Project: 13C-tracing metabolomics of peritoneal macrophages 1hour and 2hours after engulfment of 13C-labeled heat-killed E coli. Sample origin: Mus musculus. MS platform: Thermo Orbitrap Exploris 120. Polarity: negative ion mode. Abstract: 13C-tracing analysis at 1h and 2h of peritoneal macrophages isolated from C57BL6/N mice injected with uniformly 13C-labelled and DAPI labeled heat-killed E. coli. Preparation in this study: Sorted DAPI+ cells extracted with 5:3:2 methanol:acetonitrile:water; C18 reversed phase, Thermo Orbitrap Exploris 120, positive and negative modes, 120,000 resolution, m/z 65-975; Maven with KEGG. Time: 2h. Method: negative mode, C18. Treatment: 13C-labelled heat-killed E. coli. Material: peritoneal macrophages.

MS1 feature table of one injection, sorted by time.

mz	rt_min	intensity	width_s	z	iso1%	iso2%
192.083	3.14	9.4e4	3	-	-	-
734.498	3.14	8.4e4	2	-	-	-
75.009	3.14	7.5e4	5	-	-	-
293.175	3.14	6.5e4	3	-	-	-
339.231	3.14	1.6e5	3	-	-	-
521.219	3.14	1.2e5	9	-	-	-
65.482	3.14	9.5e4	13	-	-	-
754.552	3.14	8.3e4	3	-	-	-
174.840	3.14	8.1e4	8	-	-	-
403.138	3.14	3.6e5	27	-	-	-
91.317	3.14	2.4e5	6	-	-	-
158.871	3.14	2.3e5	38	-	-	-
127.341	3.14	1.4e5	2	-	-	-
149.995	3.14	1.3e5	15	-	-	-
256.846	3.14	1.2e5	9	-	-	-
899.601	3.14	1.1e5	5	-	-	-
714.544	3.14	1.1e5	6	-	-	-
705.581	3.14	1.1e5	3	-	-	-
140.986	3.14	9.8e4	6	-	-	-
518.953	3.14	9.2e4	3	-	-	-
159.066	3.14	6.8e4	3	-	-	-
91.567	3.14	5.0e4	2	-	-	-
393.278	3.15	2.6e5	2	-	-	-
846.579	3.15	1.8e5	6	-	-	-
629.368	3.15	1.2e5	10	-	-	-
126.905	3.15	1.0e5	7	-	-	-
929.606	3.15	1.0e5	5	-	-	-
291.067	3.15	9.9e4	4	-	-	-
392.317	3.15	9.5e4	16	-	-	-
699.497	3.15	8.9e4	4	-	-	-
365.295	3.15	8.9e4	6	-	-	-
157.863	3.15	2.8e5	5	-	-	-
156.866	3.15	1.9e5	14	-	-	-
82.972	3.15	1.8e5	3	-	-	-
699.478	3.15	8.6e4	2	-	-	-
733.434	3.16	1.5e5	6	-	-	-
513.303	3.16	9.0e4	5	-	-	-
681.553	3.17	2.1e5	5	-	-	-
207.106	3.17	9.2e4	5	-	-	-
395.239	3.17	8.4e4	3	-	-	-
119.947	3.17	8.3e4	4	-	-	-
734.534	3.17	7.2e4	4	-	-	-
173.046	3.17	6.8e4	3	-	-	-
99.926	3.17	4.6e5	31	-	-	-
649.519	3.17	1.5e5	36	-	-	-
116.935	3.17	1.3e5	9	-	-	-
701.513	3.17	1.1e5	16	-	-	-
794.571	3.17	1.0e5	20	-	-	-
539.390	3.17	1.0e5	7	-	-	-
900.605	3.17	1.0e5	4	-	-	-
564.251	3.17	7.8e4	4	-	-	-
160.937	3.18	2.5e5	4	-	-	-
151.874	3.18	1.2e5	10	-	-	-
824.646	3.18	1.2e5	7	-	-	-
501.229	3.18	7.4e4	1	-	-	-
829.571	3.18	7.0e4	5	-	-	-
311.982	3.18	6.6e4	4	-	-	-
147.959	3.18	1.4e5	30	-	-	-
771.533	3.18	8.7e4	4	-	-	-
202.082	3.18	7.7e4	2	-	-	-
421.156	3.18	6.5e4	1	-	-	-
367.246	3.19	2.5e5	7	-	-	-
80.002	3.19	1.3e5	10	-	-	-
169.834	3.19	1.1e5	2	-	-	-
753.546	3.19	8.6e4	5	-	-	-
277.058	3.19	8.3e4	2	-	-	-
814.558	3.19	7.7e4	2	-	-	-
349.073	3.19	6.8e4	3	-	-	-
514.358	3.19	3.3e5	53	-	-	-
161.914	3.19	2.2e5	3	-	-	-
877.510	3.19	2.1e5	8	-	-	-
670.300	3.19	1.8e5	30	-	-	-
765.568	3.19	1.6e5	2	-	-	-
645.131	3.19	1.4e5	2	-	-	-
762.529	3.19	1.2e5	5	-	-	-
767.543	3.19	9.0e4	9	-	-	-
526.203	3.19	8.1e4	5	-	-	-
141.936	3.19	8.0e4	2	-	-	-
767.565	3.19	7.0e4	2	-	-	-
171.832	3.19	5.7e4	2	-	-	-
433.167	3.19	2.7e5	28	-	-	-
516.956	3.19	1.5e5	6	-	-	-
854.503	3.19	1.1e5	2	-	-	-
844.481	3.19	1.0e5	4	-	-	-
521.387	3.19	1.0e5	4	-	-	-
587.323	3.19	9.9e4	5	-	-	-
629.492	3.19	6.4e4	2	-	-	-
369.268	3.20	5.1e5	14	-	-	-
351.231	3.20	1.2e5	8	-	-	-
91.816	3.20	9.3e4	9	-	-	-
160.038	3.20	1.5e5	4	-	-	-
778.576	3.20	1.3e5	9	-	-	-
423.252	3.20	8.9e4	2	-	-	-
713.426	3.20	8.5e4	2	-	-	-
398.258	3.21	1.1e5	7	-	-	-
353.200	3.21	9.9e4	6	-	-	-
529.297	3.21	8.9e4	2	-	-	-
134.897	3.21	2.9e5	3	-	-	-
367.247	3.21	2.3e5	2	-	-	-
160.937	3.21	1.8e5	1	-	-	-
269.249	3.21	1.4e5	4	-	-	-
845.610	3.21	9.3e4	11	-	-	-
734.435	3.21	8.2e4	2	-	-	-
902.522	3.22	1.8e5	8	-	-	-
677.530	3.22	9.1e4	5	-	-	-
411.234	3.22	1.3e5	5	-	-	-
176.884	3.22	1.1e5	7	-	-	-
467.232	3.22	1.1e5	1	-	-	-
650.305	3.22	1.0e5	3	-	-	-
738.540	3.22	8.3e4	3	-	-	-
307.195	3.22	7.7e4	2	-	-	-
659.379	3.23	2.2e5	18	-	-	-
345.175	3.23	1.2e5	5	-	-	-
505.206	3.23	1.5e5	12	-	-	-
824.574	3.23	1.4e5	2	-	-	-
383.257	3.23	9.7e4	4	-	-	-
878.517	3.23	8.4e4	5	-	-	-
853.509	3.23	7.6e4	1	-	-	-
91.317	3.23	2.1e5	1	-	-	-
128.035	3.23	1.2e5	11	-	-	-
65.014	3.23	1.2e5	10	-	-	-
754.551	3.23	9.9e4	2	-	-	-
281.249	3.23	8.2e4	2	-	-	-
601.355	3.24	3.5e5	40	-	-	-
345.168	3.24	3.1e5	38	-	-	-
389.292	3.24	2.0e5	8	-	-	-
134.891	3.24	1.8e5	9	-	-	-
580.360	3.24	1.4e5	5	-	-	-
551.363	3.24	1.1e5	13	-	-	-
521.220	3.24	1.1e5	2	-	-	-
830.959	3.24	1.1e5	4	-	-	-
75.395	3.24	8.7e4	12	-	-	-
336.966	3.24	8.7e4	1	-	-	-
277.057	3.24	6.9e4	3	-	-	-
509.337	3.24	3.8e5	79	-	-	-
160.868	3.24	1.3e5	7	-	-	-
169.834	3.24	1.1e5	2	-	-	-
818.952	3.24	1.1e5	3	-	-	-
445.256	3.24	1.1e5	11	-	-	-
341.161	3.24	1.1e5	4	-	-	-
147.019	3.24	1.0e5	11	-	-	-
395.239	3.24	8.8e4	6	-	-	-
202.082	3.24	8.5e4	2	-	-	-
714.545	3.24	8.5e4	3	-	-	-
100.926	3.24	7.9e4	2	-	-	-
93.001	3.24	7.6e4	2	-	-	-
178.913	3.25	1.0e5	7	-	-	-
929.606	3.25	9.5e4	5	-	-	-
202.076	3.25	8.4e4	7	-	-	-
420.153	3.25	2.6e5	13	-	-	-
160.937	3.25	2.5e5	1	-	-	-
402.142	3.25	1.5e5	6	-	-	-
539.390	3.25	1.5e5	4	-	-	-
417.322	3.25	1.3e5	3	-	-	-
751.548	3.25	1.3e5	11	-	-	-
510.386	3.25	8.1e4	2	-	-	-
115.040	3.25	7.9e4	2	-	-	-
396.296	3.25	7.4e4	3	-	-	-
831.594	3.25	7.4e4	5	-	-	-
669.299	3.26	4.1e5	29	-	-	-
367.246	3.26	2.4e5	6	-	-	-
422.150	3.26	1.5e5	2	-	-	-
699.981	3.26	1.1e5	5	-	-	-
742.539	3.26	8.8e4	8	-	-	-
91.317	3.26	2.3e5	7	-	-	-
365.245	3.26	2.0e5	10	-	-	-
127.341	3.26	1.5e5	9	-	-	-
888.531	3.26	1.4e5	13	-	-	-
847.582	3.26	1.3e5	15	-	-	-
808.563	3.26	1.0e5	5	-	-	-
337.018	3.26	1.0e5	11	-	-	-
127.001	3.26	8.8e4	2	-	-	-
284.268	3.26	6.8e4	2	-	-	-
269.249	3.27	3.6e5	2	-	-	-
611.329	3.27	1.6e5	3	-	-	-
698.471	3.27	1.2e5	4	-	-	-
831.460	3.27	1.2e5	4	-	-	-
518.954	3.27	9.8e4	8	-	-	-
854.503	3.27	9.1e4	2	-	-	-
457.275	3.27	8.5e4	4	-	-	-
735.538	3.27	8.4e4	3	-	-	-
407.060	3.27	7.7e4	1	-	-	-
160.937	3.27	2.9e5	4	-	-	-
823.583	3.27	1.4e5	10	-	-	-
305.216	3.27	1.2e5	3	-	-	-
112.015	3.27	1.1e5	5	-	-	-
599.544	3.27	1.1e5	2	-	-	-
327.180	3.27	1.0e5	2	-	-	-
115.921	3.28	1.3e5	24	-	-	-
277.058	3.28	6.4e4	3	-	-	-
351.087	3.28	8.2e4	2	-	-	-
116.926	3.28	4.6e5	10	-	-	-
134.897	3.28	3.2e5	2	-	-	-
160.943	3.28	1.2e5	4	-	-	-
850.491	3.28	1.0e5	5	-	-	-
749.532	3.28	8.6e4	3	-	-	-
103.040	3.28	8.5e4	4	-	-	-
128.035	3.28	8.1e4	2	-	-	-
335.021	3.29	2.4e5	20	-	-	-
521.397	3.29	1.2e5	10	-	-	-
831.959	3.29	1.0e5	5	-	-	-
187.098	3.29	8.9e4	9	-	-	-
248.582	3.29	2.2e5	7	-	-	-
255.088	3.29	9.5e4	11	-	-	-
418.344	3.29	8.5e4	3	-	-	-
529.297	3.29	6.9e4	2	-	-	-
144.041	3.29	6.9e4	2	-	-	-
444.262	3.30	1.4e5	10	-	-	-
778.576	3.30	1.1e5	11	-	-	-
699.478	3.30	1.1e5	4	-	-	-
699.497	3.30	1.0e5	5	-	-	-
83.025	3.30	3.9e5	2	-	-	-
185.075	3.30	1.3e5	4	-	-	-
774.636	3.30	1.1e5	5	-	-	-
145.027	3.30	7.1e4	3	-	-	-
278.055	3.31	1.8e5	6	-	-	-
817.580	3.31	1.5e5	4	-	-	-
521.387	3.31	1.3e5	5	-	-	-
151.874	3.31	1.3e5	8	-	-	-
845.610	3.31	1.3e5	10	-	-	-
547.235	3.31	1.2e5	5	-	-	-
854.503	3.31	1.2e5	5	-	-	-
423.145	3.31	1.0e5	10	-	-	-
538.396	3.31	9.0e4	2	-	-	-
389.325	3.31	1.8e5	10	-	-	-
127.341	3.31	1.3e5	3	-	-	-
140.986	3.31	1.2e5	11	-	-	-
365.289	3.31	1.0e5	5	-	-	-
112.999	3.31	8.9e4	15	-	-	-
277.057	3.31	7.7e4	2	-	-	-
249.078	3.31	6.3e4	3	-	-	-
99.926	3.32	4.2e5	6	-	-	-
732.439	3.32	1.6e5	37	-	-	-
256.236	3.32	1.2e5	22	-	-	-
471.274	3.32	1.0e5	4	-	-	-
682.591	3.32	1.0e5	4	-	-	-
174.042	3.32	9.1e4	3	-	-	-
229.067	3.32	8.2e4	3	-	-	-
125.900	3.32	1.3e5	6	-	-	-
878.519	3.32	1.1e5	9	-	-	-
753.546	3.32	1.1e5	2	-	-	-
178.067	3.32	1.1e5	9	-	-	-
844.481	3.32	8.3e4	5	-	-	-
671.297	3.32	7.3e4	3	-	-	-
654.462	3.32	3.7e5	31	-	-	-
673.965	3.32	1.6e5	8	-	-	-
295.264	3.32	1.3e5	3	-	-	-
929.606	3.32	1.1e5	2	-	-	-
398.258	3.32	8.8e4	2	-	-	-
343.181	3.32	8.7e4	2	-	-	-
587.323	3.32	8.7e4	6	-	-	-
216.857	3.32	8.0e4	5	-	-	-
469.283	3.32	7.0e4	5	-	-	-
263.950	3.32	6.5e4	2	-	-	-
345.174	3.33	1.1e5	3	-	-	-
753.564	3.33	1.1e5	10	-	-	-
814.559	3.33	8.6e4	3	-	-	-
840.567	3.33	1.1e5	7	-	-	-
365.236	3.33	1.0e5	12	-	-	-
367.246	3.34	2.1e5	4	-	-	-
470.261	3.34	1.5e5	15	-	-	-
413.231	3.34	8.3e4	8	-	-	-
192.083	3.34	6.3e4	2	-	-	-
160.937	3.34	2.2e5	2	-	-	-
780.569	3.34	1.7e5	10	-	-	-
307.195	3.34	1.1e5	14	-	-	-
673.481	3.34	8.7e4	3	-	-	-
457.275	3.34	6.5e4	2	-	-	-
546.240	3.34	6.3e4	4	-	-	-
327.180	3.35	1.2e5	6	-	-	-
521.219	3.35	9.9e4	5	-	-	-
857.674	3.35	9.0e4	3	-	-	-
618.485	3.35	6.8e4	2	-	-	-
389.293	3.35	2.2e5	8	-	-	-
298.156	3.35	1.3e5	31	-	-	-
127.841	3.35	7.7e4	17	-	-	-
829.571	3.35	7.6e4	4	-	-	-
134.899	3.35	6.8e4	2	-	-	-
515.362	3.35	6.2e4	2	-	-	-
159.942	3.36	2.3e5	15	-	-	-
823.584	3.36	1.4e5	5	-	-	-
277.058	3.36	7.2e4	7	-	-	-
99.926	3.36	3.9e5	6	-	-	-
218.852	3.36	1.5e5	12	-	-	-
174.042	3.36	8.2e4	2	-	-	-
240.081	3.36	8.0e4	4	-	-	-
158.941	3.36	7.6e4	2	-	-	-
365.250	3.37	4.7e5	6	-	-	-
83.025	3.37	2.8e5	2	-	-	-
714.544	3.37	1.1e5	5	-	-	-
281.249	3.37	9.8e4	2	-	-	-
751.548	3.37	9.7e4	4	-	-	-
518.281	3.37	9.1e4	2	-	-	-
831.594	3.37	8.9e4	3	-	-	-
573.332	3.37	7.9e4	2	-	-	-
853.508	3.37	7.6e4	2	-	-	-
451.291	3.37	6.9e4	3	-	-	-
799.553	3.37	6.6e4	2	-	-	-
217.854	3.37	5.1e5	34	-	-	-
352.206	3.37	9.8e4	4	-	-	-
65.482	3.37	7.7e4	8	-	-	-
134.891	3.37	1.3e5	2	-	-	-
345.174	3.37	6.7e4	2	-	-	-
650.305	3.38	1.2e5	11	-	-	-
771.533	3.38	1.2e5	8	-	-	-
423.145	3.38	1.1e5	2	-	-	-
526.377	3.38	1.1e5	4	-	-	-
467.232	3.38	1.0e5	8	-	-	-
510.341	3.38	8.3e4	6	-	-	-
166.994	3.38	7.4e4	3	-	-	-
930.608	3.38	5.6e4	2	-	-	-
367.246	3.38	2.1e5	5	-	-	-
781.572	3.38	9.5e4	3	-	-	-
604.355	3.38	8.1e4	2	-	-	-
102.957	3.38	6.8e4	2	-	-	-
521.387	3.39	1.2e5	4	-	-	-
371.138	3.39	1.0e5	4	-	-	-
160.937	3.39	2.7e5	3	-	-	-
411.288	3.39	1.3e5	9	-	-	-
536.406	3.39	1.3e5	4	-	-	-
395.239	3.39	1.2e5	4	-	-	-
792.576	3.39	1.2e5	13	-	-	-
378.294	3.39	1.2e5	21	-	-	-
149.995	3.39	1.0e5	6	-	-	-
547.235	3.39	9.1e4	3	-	-	-
509.342	3.40	2.0e5	3	-	-	-
526.203	3.40	1.3e5	9	-	-	-
705.581	3.40	1.2e5	10	-	-	-
199.007	3.40	1.1e5	2	-	-	-
671.297	3.40	1.0e5	3	-	-	-
125.900	3.40	9.1e4	5	-	-	-
794.571	3.40	9.1e4	15	-	-	-
365.236	3.40	7.9e4	3	-	-	-
263.950	3.40	6.8e4	2	-	-	-
313.114	3.40	6.5e4	4	-	-	-
647.465	3.40	5.7e4	1	-	-	-
88.284	3.40	5.3e4	2	-	-	-
673.965	3.40	1.4e5	6	-	-	-
805.579	3.40	1.2e5	14	-	-	-
808.563	3.40	1.0e5	6	-	-	-
763.511	3.40	9.3e4	8	-	-	-
299.045	3.40	9.0e4	2	-	-	-
864.568	3.40	8.6e4	2	-	-	-
75.009	3.40	8.1e4	4	-	-	-
169.834	3.40	7.2e4	5	-	-	-
214.859	3.41	2.6e5	27	-	-	-
790.550	3.41	1.2e5	2	-	-	-
611.329	3.41	1.1e5	5	-	-	-
398.258	3.41	1.0e5	5	-	-	-
185.075	3.41	8.8e4	4	-	-	-
171.048	3.41	8.3e4	4	-	-	-
379.083	3.41	5.8e4	2	-	-	-
365.284	3.41	3.0e5	18	-	-	-
174.887	3.41	2.6e5	21	-	-	-
516.956	3.41	1.3e5	5	-	-	-
929.605	3.41	1.2e5	11	-	-	-
831.461	3.41	1.1e5	7	2	93	-
471.274	3.41	1.0e5	3	-	-	-
734.498	3.41	9.5e4	3	-	-	-
339.231	3.41	8.6e4	3	-	-	-
407.061	3.41	7.7e4	4	-	-	-
93.001	3.41	7.2e4	4	-	-	-
156.945	3.41	4.5e5	31	-	-	-
295.264	3.41	1.6e5	2	-	-	-
727.548	3.41	1.5e5	5	-	-	-
785.670	3.41	9.1e4	4	-	-	-
677.530	3.41	8.7e4	3	-	-	-
686.470	3.41	7.8e4	3	-	-	-
481.115	3.42	1.1e5	9	-	-	-
352.206	3.42	1.0e5	1	-	-	-
753.565	3.42	7.6e4	3	-	-	-
83.025	3.42	4.7e5	2	-	-	-
120.032	3.42	4.6e5	82	-	-	-
756.530	3.42	3.2e5	32	-	-	-
681.543	3.42	2.1e5	3	-	-	-
611.384	3.42	1.9e5	4	-	-	-
121.016	3.42	1.1e5	17	-	-	-
445.256	3.42	1.0e5	19	-	-	-
345.174	3.42	8.5e4	1	-	-	-
144.041	3.42	6.8e4	1	-	-	-
276.054	3.43	5.0e5	47	-	-	-
759.509	3.43	2.0e5	8	-	-	-
107.923	3.43	1.4e5	9	-	-	-
699.478	3.43	1.2e5	7	-	-	-
160.868	3.43	1.0e5	8	-	-	-
751.548	3.43	9.5e4	2	-	-	-
119.947	3.43	9.2e4	6	-	-	-
176.884	3.43	9.1e4	5	-	-	-
127.001	3.43	8.4e4	3	-	-	-
725.498	3.43	7.8e4	4	-	-	-
150.887	3.43	7.7e4	4	-	-	-
740.518	3.43	7.1e4	1	-	-	-
365.251	3.43	3.7e5	9	-	-	-
738.508	3.43	1.3e5	6	-	-	-
742.539	3.43	1.1e5	9	-	-	-
539.326	3.43	1.0e5	6	-	-	-
353.200	3.43	9.2e4	5	-	-	-
199.007	3.43	8.8e4	4	-	-	-
791.403	3.43	7.1e4	2	-	-	-
799.555	3.44	1.5e5	6	-	-	-
